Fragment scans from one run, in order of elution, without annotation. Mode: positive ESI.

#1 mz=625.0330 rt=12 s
622.0279:9999
623.0322:3828
540.0050:1503
393.9684:609
477.9879:602
558.0164:533
455.9868:504
541.0077:493
475.9923:457
413.9775:334
331.9526:322
351.9612:239
415.9724:225
287.9496:214
478.9891:213
457.9816:189
269.9370:187
559.0189:179

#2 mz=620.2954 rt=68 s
540.0065:9999
477.9894:3625
558.0154:2859
393.9695:2423
475.9929:2312
455.9865:2054
413.9755:1645
331.9514:1072
351.9594:1003
415.9723:987
541.0062:821
289.9421:742
373.9631:574
290.9263:533
457.9836:519
125.9908:476
309.9473:466
353.9554:437

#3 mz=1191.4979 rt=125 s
462.2665:9999
480.2772:7182
498.2876:5986
463.2693:3091
481.2798:1908
499.2903:1648
516.2968:1645
1031.5869:1190
1013.5771:1075
337.2523:1056
464.2679:922
1032.5878:828
1111.5439:795
478.2617:755
1014.5786:655
1112.5474:637
514.2816:633
482.2789:477

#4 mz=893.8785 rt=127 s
462.2664:9999
480.2761:4614
463.2692:3337
337.2520:2566
498.2867:2398
481.2802:1526
464.2678:965
499.2902:824
319.2413:727
126.0215:489
338.2535:480
516.3011:434
208.0630:428
482.2780:407
500.2850:269
209.1314:235
227.1421:227
478.2615:223

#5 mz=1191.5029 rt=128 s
462.2667:9999
480.2766:6840
498.2866:4802
463.2694:2949
481.2806:2374
499.2884:1802
516.2965:1470
337.2509:1213
1031.5903:1129
1013.5765:954
464.2682:871
482.2781:839
1111.5426:789
1032.5873:724
1014.5807:723
1112.5480:553
517.3017:540
500.2889:408

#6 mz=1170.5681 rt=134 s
591.3158:9999
592.3198:4423
593.3304:4157
594.3328:1152
343.1644:888
464.2791:388
344.1698:347
467.2383:284
468.2522:252
595.3357:246
462.2667:212
466.2350:211
469.2460:171
482.2951:156
596.3398:129
589.2990:113
343.1024:109
480.2728:103

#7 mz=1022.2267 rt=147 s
373.2736:9999
355.2629:8261
374.2763:2427
356.2658:2063
391.2833:1323
337.2520:767
392.2868:429
375.2792:415
357.2688:324
817.5786:266
409.2929:255
159.1165:233
343.2619:194
338.2547:190
313.2149:177
818.5853:162
319.2434:159
173.1308:115

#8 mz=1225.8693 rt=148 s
373.2743:9999
355.2633:5361
374.2769:2151
391.2837:1462
356.2661:1053
337.2522:424
817.5806:367
392.2870:333
373.2378:302
375.2785:265
818.5823:169
357.2694:126
338.2549:105

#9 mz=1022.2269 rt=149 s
355.2619:9999
373.2732:9994
374.2770:2788
356.2655:2342
337.2524:1340
391.2804:1175
817.5833:482
375.2740:418
338.2547:413
392.2870:397
357.2682:330
319.2371:314
343.2598:274
199.1450:272
159.1182:269
356.1909:229
135.1166:226
181.1228:226

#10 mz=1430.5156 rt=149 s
373.2731:9999
355.2616:4062
374.2762:2646
391.2831:2273
356.2660:1462
817.5808:1285
818.5821:741
392.2863:563
375.2803:407
337.2508:402
389.2676:359
819.5895:334
353.2490:312
371.2552:269
354.2512:214
409.2918:193
159.1164:187
390.2744:183

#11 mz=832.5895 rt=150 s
389.2674:9999
353.2462:8066
371.2565:7963
407.2783:6777
373.2722:3659
355.2611:2905
390.2697:2387
408.2828:2286
354.2491:2212
372.2592:2049
429.2592:2016
424.3033:1695
335.2364:1509
391.2785:1086
271.1692:841
374.2764:803
356.2671:788
245.1526:577

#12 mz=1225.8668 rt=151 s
373.2736:9999
391.2836:7426
355.2630:4497
374.2765:1872
392.2867:1699
817.5804:1030
356.2660:1026
407.2782:621
389.2679:568
818.5838:555
337.2518:523
371.2576:482
353.2462:377
375.2796:314
393.2899:280
408.2816:222
819.5854:176
159.1161:171

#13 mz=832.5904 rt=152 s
373.2718:9999
371.2565:9106
389.2675:8925
353.2459:8764
355.2617:8110
407.2782:7621
391.2811:5468
390.2709:2907
372.2606:2890
408.2824:2488
356.2649:2267
354.2498:1919
374.2762:1727
337.2518:1344
426.3176:1268
632.4118:1258
392.2865:1212
429.2628:1163

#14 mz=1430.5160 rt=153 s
391.2837:9999
373.2734:8544
355.2621:4121
392.2870:2632
374.2766:2531
817.5810:1999
356.2663:1205
818.5850:1132
393.2900:441
819.5881:430
337.2524:414
407.2779:385
375.2778:374
389.2678:300
357.2709:232
371.2563:225
159.1160:187
409.2913:184

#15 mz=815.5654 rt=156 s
373.2734:9999
355.2625:3950
374.2763:1854
356.2661:826
353.2468:703
371.2568:592
389.2669:493
337.2517:358
407.2783:268
247.1679:260
391.2813:256
375.2790:215
159.1168:205
261.1841:196
354.2508:187
335.2364:183
161.1313:171
390.2695:155

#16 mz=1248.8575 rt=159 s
431.2768:9999
373.2735:8622
374.2769:6611
426.3202:3830
427.3243:3127
839.5629:3127
432.2796:2934
355.2625:2678
818.5846:1999
840.5659:1893
375.2800:1850
819.5883:1794
356.2658:1662
449.2857:1537
428.3270:1053
391.2838:973
817.5822:908
392.2861:800

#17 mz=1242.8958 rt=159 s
373.2742:9999
426.3210:4816
817.5811:2536
374.2771:2071
355.2631:1891
818.5848:1243
427.3234:1033
391.2836:891
799.5702:458
356.2659:427
431.2765:340
375.2794:268
819.5861:265
800.5752:233
392.2870:216
428.3268:165
834.6087:153
409.2939:122

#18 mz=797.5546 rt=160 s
355.2624:9999
373.2727:7558
356.2652:2527
374.2760:2187
389.2673:1651
353.2459:1444
371.2566:1172
337.2516:898
247.1687:552
245.1527:525
213.1636:518
390.2696:479
357.2726:432
354.2513:387
335.2365:382
259.1674:362
159.1165:329
231.1743:317

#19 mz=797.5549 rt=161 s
355.2617:9999
373.2728:5615
356.2648:2157
353.2457:1488
389.2672:1482
374.2759:1207
371.2569:895
337.2507:547
357.2716:532
390.2710:478
159.1172:453
354.2513:381
245.1520:379
261.1828:366
213.1620:358
335.2370:307
247.1680:305
147.1172:291

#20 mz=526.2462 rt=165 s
197.0807:9999
169.0867:1899
237.1109:1770
198.0851:1496
161.1355:1467
135.1184:1180
175.1481:1180
123.1152:1151
137.0605:1094
107.0875:1050
165.0866:1036
188.0859:978
183.0666:906
201.1560:892
213.0944:878
151.0692:849
182.0569:834
149.1288:820

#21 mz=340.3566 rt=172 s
340.3553:9999
184.2062:1694
202.2100:1452
202.1810:1434
202.1612:1024
123.0873:893
197.0800:875
164.0742:763
109.1018:726
203.2167:726
213.1480:726
119.0861:689
126.0477:689
147.1149:689
248.1002:689
127.0715:670
160.0763:670
161.1305:652

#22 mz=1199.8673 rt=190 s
415.2809:9999
416.2851:2956
433.2906:1723
807.5716:665
417.2892:519
434.2934:472
808.5771:425
357.2811:395
413.2652:380
411.3260:272
358.2833:268
809.5809:169
184.0730:155
410.3308:155
435.2976:132
288.2906:126
414.2614:126
440.2839:124

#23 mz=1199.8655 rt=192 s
415.2819:9999
416.2846:2313
433.2916:2232
807.5717:1628
808.5762:780
434.2955:615
417.2875:320
809.5808:213
357.2773:167

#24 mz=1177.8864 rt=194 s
357.2799:9999
358.2825:3586
375.2892:2170
785.5923:1568
786.5953:712
339.2680:702
376.2925:420
359.2846:338
357.2415:333
767.5801:229
393.2991:192
340.2710:177
787.5968:154
357.8998:143
195.1373:140
768.5832:128
243.2103:120
321.2567:103

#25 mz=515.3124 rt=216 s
459.2474:9999
104.1061:3950
313.2726:2502
146.9813:2342
460.2502:1237
415.2218:430
314.2748:413
216.9786:401
478.3282:375
86.0961:294
164.9911:279
176.9898:241
184.0729:221
240.0987:198
515.3113:195
485.7772:172
467.2059:157
437.1953:114

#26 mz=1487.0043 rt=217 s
496.3393:9999
991.6696:4209
497.3423:2462
992.6736:2448
104.1060:1081
184.0731:991
993.6758:889
498.3438:418
478.3283:401
599.4370:297
994.6783:163
510.3555:162
105.1100:160
600.4409:127
991.4752:118

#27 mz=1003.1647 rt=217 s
496.3379:9999
518.3198:7040
184.0731:3791
104.1059:3381
497.3410:2990
459.2469:2229
519.3218:2121
991.6667:1084
992.6704:897
498.3428:649
478.3272:563
460.2500:561
479.3348:369
520.3252:354
508.3390:330
510.3516:293
105.1092:261
993.6788:210

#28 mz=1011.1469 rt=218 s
518.3199:9999
104.1064:3781
459.2473:3178
519.3235:1662
460.2508:806
1011.1461:449
496.3385:325
510.3530:323
762.9784:277
105.1090:206
478.3276:183
184.0712:162
520.3247:156
599.4390:132
763.4850:132
515.3110:129
926.5099:111
86.0955:102

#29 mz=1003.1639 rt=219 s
496.3393:9999
518.3203:7094
104.1061:3755
184.0731:3696
497.3425:2661
459.2473:2442
519.3240:1933
991.6734:1701
460.2493:951
992.6771:869
478.3250:619
498.3447:503
520.3241:448
185.0781:381
105.1098:369
508.3396:346
599.4383:282
993.6805:250

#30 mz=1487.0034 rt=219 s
496.3397:9999
991.6696:4721
497.3428:3020
992.6760:2429
184.0724:1235
104.1057:880
993.6796:816
518.3243:760
478.3291:646
498.3459:463
599.4399:389
510.3607:378
1013.6611:268
519.3254:261
600.4418:202
1487.0006:163
479.3043:156
185.0811:151

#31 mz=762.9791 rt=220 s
184.0732:9999
104.1062:4338
459.2497:2534
518.3189:2156
185.0774:945
485.7745:936
478.3281:919
515.8197:858
762.9814:788
515.3120:644
105.1104:592
496.3376:592
486.2729:558
313.2703:514
460.2507:505
519.3247:470
124.9979:370
516.3181:348

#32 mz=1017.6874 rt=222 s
184.0728:9999
496.3392:4902
522.3541:3774
104.1061:2441
518.3204:1832
497.3416:1594
1017.6851:1333
519.3215:1044
459.2471:926
523.3578:923
460.2494:698
185.0757:611
478.3303:400
498.3445:262
520.3315:245
504.3440:216
1013.6570:206
1014.6504:204

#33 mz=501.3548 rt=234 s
501.3537:9999
184.0752:3457
443.2500:1575
445.2675:1575
104.1069:1369
185.0695:1186
86.0986:839
105.1123:798
321.0479:798
459.2513:798
192.9424:757
163.1523:716
189.0537:695
272.1360:695
333.1741:695
353.1700:695
382.3089:675
94.0593:654

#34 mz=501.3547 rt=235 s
501.3543:9999
184.0737:1117
443.2531:1073
499.3373:909
186.0762:834
185.0787:775
197.1753:730
459.2451:685
86.0985:671
102.0397:671
104.1074:671
177.1212:655
172.0849:641
485.3594:626
327.2288:611
127.0047:596
327.2792:551
97.1041:536

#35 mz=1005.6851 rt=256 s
524.3708:9999
184.0734:3164
525.3729:2668
104.1051:1664
546.3543:1225
506.3636:704
526.3795:644
487.2830:389
547.3557:335
105.1075:280
185.0688:251
666.6343:246
488.2917:221
522.3648:221
121.1026:217
507.3587:217
258.1119:197
544.3356:187

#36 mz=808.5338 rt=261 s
487.2774:9999
546.3524:8900
184.0734:8749
104.1064:4406
488.2856:2798
547.3564:2756
86.0946:1322
146.9804:1240
185.0779:1055
524.3762:891
341.3044:830
489.2872:738
806.5791:727
548.3472:553
605.5541:502
487.1472:482
187.1144:461
751.5278:461

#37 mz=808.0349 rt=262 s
487.2806:9999
184.0726:8539
546.3516:7699
104.1069:5024
146.9822:2920
488.2798:2333
547.3578:1551
185.0746:1103
105.1108:1046
506.3520:942
489.2816:828
749.5014:782
805.5146:666
544.3461:632
548.3538:632
524.3778:609
341.2984:552
124.9956:540

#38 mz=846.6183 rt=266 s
546.3526:9999
487.2786:6064
547.3552:2680
104.1059:2668
488.2816:1459
548.3584:409
146.9798:350
105.1104:230
489.2827:185
86.0951:152
341.3060:111

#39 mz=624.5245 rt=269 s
622.0289:9999
323.2552:7050
324.2582:1676
540.0053:1382
477.9891:467
558.0156:416
393.9716:367
455.9886:354
541.0075:346
475.9954:308
351.9594:284
413.9761:270
415.9724:268
289.9437:252
331.9540:162
125.9900:158
325.2589:157
290.9313:138

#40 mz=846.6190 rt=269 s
546.3520:9999
487.2792:7060
104.1065:4309
547.3553:2678
488.2839:1293
548.3566:761
105.1080:628
146.9814:435
489.2878:381
86.0968:353
455.3153:348
544.3347:303
548.2860:280
283.2932:243
546.4565:238
490.2634:229
341.3015:206
665.6319:202

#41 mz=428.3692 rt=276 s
165.0903:9999
85.0263:2464
166.0947:2102
137.0959:1731
428.3690:1509
163.0742:885
144.1031:704
149.0972:533
267.2682:523
205.1206:513
87.0341:483
206.1204:433
84.9988:402
147.1100:402
137.1418:382
79.0534:372
167.0974:372
177.0892:372

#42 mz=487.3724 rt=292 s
487.3672:9999
485.3582:1750
197.0781:1142
322.2834:682
283.2060:668
318.7077:668
171.1274:653
164.9273:549
421.2223:534
223.0969:519
437.3083:519
100.9523:504
147.1221:504
159.0882:504
173.1287:504
371.2423:504
155.0125:489
105.0712:475

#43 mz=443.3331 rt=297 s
443.3345:9999
149.0970:1407
165.0927:859
220.2122:859
118.0670:823
85.0312:804
91.0533:768
159.1189:658
240.2867:658
428.3661:658
249.2716:622
313.1649:622
377.2404:622
95.0808:603
151.0807:603
138.0891:585
427.3999:585
123.0984:567

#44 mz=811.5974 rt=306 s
184.0727:9999
146.9818:2434
627.5328:1142
605.5505:948
751.5222:914
752.5306:673
185.0762:633
628.5367:633
625.5192:576
808.5788:522
606.5569:518
811.5983:479
626.5889:382
749.5076:363
750.5142:344
604.5432:324
125.0000:314
552.5287:295

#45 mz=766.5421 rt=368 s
184.0724:9999
146.9819:4787
185.0768:2492
583.4686:1623
707.4931:1537
186.0789:1373
766.5513:1268
164.9932:1143
561.4905:850
86.0963:807
587.5001:773
709.5055:668
708.4895:619
710.5054:572
279.2697:413
565.5154:370
584.4732:370
763.5852:346

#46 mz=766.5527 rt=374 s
184.0726:9999
146.9814:2773
185.0765:2209
186.0755:1689
707.4954:1157
86.0977:767
583.4629:747
708.5062:682
125.0019:572
766.5435:533
561.4871:520
709.5114:494
587.5065:429
711.4940:429
584.4823:422
710.5218:409
764.5593:409
101.0725:351

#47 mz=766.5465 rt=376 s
184.0728:9999
185.0753:3086
146.9806:2761
186.0766:1557
707.4924:955
766.5518:519
709.5169:453
89.0559:442
95.0832:403
583.4685:387
125.0015:381
136.1165:359
561.4808:331
709.4807:326
711.4870:326
565.5053:309
565.5444:304
587.4937:293

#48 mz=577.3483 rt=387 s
577.3495:9999
229.1307:843
258.0711:843
146.9773:752
272.1106:729
278.2892:729
294.2195:729
184.0737:706
235.0739:706
169.0887:684
265.2736:638
172.0680:569
575.4791:547

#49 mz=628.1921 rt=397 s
355.0688:9999
223.0628:8295
299.0594:5566
225.0440:4895
356.0692:4770
285.0099:4646
359.0282:3027
357.0711:2739
167.0551:2639
300.0623:2602
303.0210:2267
429.0885:2080
268.9757:1968
286.0071:1855
341.0183:1606
371.0983:1544
224.0656:1494
266.9993:1382

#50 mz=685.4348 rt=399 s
685.4362:9999
282.2737:1859
184.0741:1809
666.6387:1306
609.3878:1181
264.2668:1130
553.3349:1105
377.2177:1080
609.9228:1055
263.1619:1005
449.3168:904
151.1103:879
233.1818:829
139.1443:804
331.1455:804
375.2010:804
259.1714:779
667.6467:779

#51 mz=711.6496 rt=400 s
367.3174:9999
184.0737:3833
368.3212:2817
185.0770:2019
186.0781:570
369.3232:347
188.0912:260
83.1003:248
708.5414:248
86.0957:235
127.0560:229
46.9608:217
102.0700:217
124.9960:211
356.2606:211
87.0435:204
431.3411:204
337.1847:198

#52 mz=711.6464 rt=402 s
367.3192:9999
184.0731:5615
185.0743:2693
368.3211:2447
186.0770:1164
369.3290:564
708.5446:482
126.0032:446
157.1148:391
233.1666:319
313.2921:319
415.2729:319
86.0949:309
184.0367:309
192.1742:309
107.0854:300
287.9141:300
98.0306:291

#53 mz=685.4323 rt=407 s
685.4351:9999
187.1483:1037
497.2737:1037
554.3484:1015
282.2723:994
184.0715:972
264.2661:950
164.0106:842
509.4693:821
175.1391:778
282.3088:778
462.3859:778
109.0270:734
117.0910:734
173.1314:734
283.2819:713
299.0313:713
459.2952:713

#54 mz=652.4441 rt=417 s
435.2989:9999
218.1534:8622
436.3038:3911
264.2686:1322
219.1577:1069
437.3076:998
282.2770:914
190.1257:900
265.2718:801
264.8450:787
634.5642:577
176.1128:562
354.3795:534
184.0829:506
174.0901:492
283.2589:492
256.2365:478
178.1380:464

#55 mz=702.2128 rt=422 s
184.0719:9999
355.0693:8129
299.0608:4963
223.0648:3303
359.0273:2927
371.0998:2610
356.0679:2268
285.0106:1926
225.0434:1634
373.0834:1601
167.0548:1410
281.0527:1393
303.0198:1368
341.0185:1368
429.0872:1351
300.0580:1193
361.0259:1117
301.0555:1109

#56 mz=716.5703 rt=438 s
264.2691:9999
184.0757:3032
265.2750:2197
109.1042:1999
536.5114:1999
252.2697:1670
506.4914:1340
519.4839:1164
372.2186:1099
520.5138:1077
716.5638:989
93.0732:945
96.0888:923
538.5085:879
125.1331:857
263.2948:835
266.1850:813
264.1304:791

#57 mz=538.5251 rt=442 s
282.2773:9999
264.2665:7729
283.2796:2754
281.2911:2201
265.2697:1986
299.3062:1949
252.2676:1842
236.2343:1074
300.3012:1037
266.2723:680
93.0673:626
299.3622:590
536.6304:590
247.1891:572
299.2726:572
210.1499:537
521.5460:537
281.2511:501

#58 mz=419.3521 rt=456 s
153.0543:9999
154.0609:1274
223.1299:1120
149.0213:945
99.0388:769
125.0609:747
111.1331:681
153.0109:659
254.1390:637
419.3537:637
155.0643:549
321.1420:549
417.2690:527
141.0557:483

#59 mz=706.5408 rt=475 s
184.0730:9999
185.0775:1629
125.0009:1076
690.5046:673
607.3925:643
393.2811:628
423.1950:568
269.2865:553
185.1342:478
145.1219:463
177.0894:463
274.1841:463
600.3800:463
690.6616:463
186.0741:448
704.9750:448
686.4242:388
704.6016:374

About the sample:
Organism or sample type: Mus musculus
Mass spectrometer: impact
Genotype: ApoE knockout
Material: feces
Project: ApoE-Knockout Mice Hypoxia Antibiotics
Repository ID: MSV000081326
